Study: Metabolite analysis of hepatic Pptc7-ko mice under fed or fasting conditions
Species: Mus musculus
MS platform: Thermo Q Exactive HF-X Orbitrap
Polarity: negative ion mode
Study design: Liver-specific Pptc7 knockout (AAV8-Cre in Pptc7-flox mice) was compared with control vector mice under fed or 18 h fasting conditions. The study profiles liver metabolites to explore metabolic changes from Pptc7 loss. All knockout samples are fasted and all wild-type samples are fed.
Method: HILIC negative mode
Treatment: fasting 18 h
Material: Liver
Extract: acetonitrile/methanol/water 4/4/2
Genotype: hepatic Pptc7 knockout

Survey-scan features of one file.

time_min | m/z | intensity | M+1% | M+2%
7.48 | 283.0282 | 1.6e6 | 16 | -
7.48 | 217.0347 | 1.5e6 | - | -
7.48 | 146.8495 | 1.0e6 | - | -
7.49 | 82.9531 | 3.6e6 | - | -
7.49 | 85.0033 | 2.3e6 | - | -
7.49 | 141.1264 | 7.6e5 | - | -
7.50 | 123.9010 | 5.0e6 | - | -
7.50 | 114.9352 | 2.2e6 | - | -
7.50 | 158.9381 | 1.0e6 | - | -
7.52 | 299.0059 | 2.4e6 | - | -
7.52 | 834.5291 | 2.0e6 | 41 | 20
7.52 | 810.5290 | 1.3e6 | 48 | 17
7.52 | 225.1854 | 1.0e6 | 18 | -
7.52 | 381.0088 | 7.0e5 | - | -
7.53 | 135.9700 | 2.3e6 | - | -
7.53 | 148.9692 | 1.1e6 | - | -
7.53 | 806.4981 | 7.8e5 | 46 | -
7.54 | 125.8992 | 2.2e6 | - | -
7.54 | 114.9352 | 1.9e6 | - | -
7.54 | 91.0291 | 1.3e6 | - | -
7.54 | 127.8962 | 7.2e5 | - | -
7.55 | 227.2011 | 2.0e6 | 14 | -
7.55 | 141.0467 | 8.1e5 | - | -
7.56 | 530.2786 | 6.4e5 | 34 | -
7.57 | 243.0618 | 2.8e6 | 11 | -
7.58 | 142.0500 | 3.5e6 | 7 | -
7.59 | 216.1235 | 6.3e5 | - | -
7.60 | 116.0244 | 2.6e6 | - | -
7.61 | 85.0033 | 1.8e6 | - | -
7.63 | 103.1059 | 3.2e6 | - | -
7.63 | 761.5805 | 7.2e5 | 56 | -
7.64 | 174.9916 | 6.2e5 | - | -
7.65 | 267.0460 | 2.5e6 | 8 | -
7.65 | 245.0513 | 1.9e6 | 16 | 20
7.65 | 524.2777 | 1.0e6 | 39 | -
7.65 | 343.0317 | 9.8e5 | - | -
7.65 | 126.9040 | 5.8e5 | - | -
7.65 | 390.0336 | 5.8e5 | - | -
7.66 | 103.1072 | 5.3e6 | - | -
7.66 | 186.0457 | 3.0e6 | 15 | -
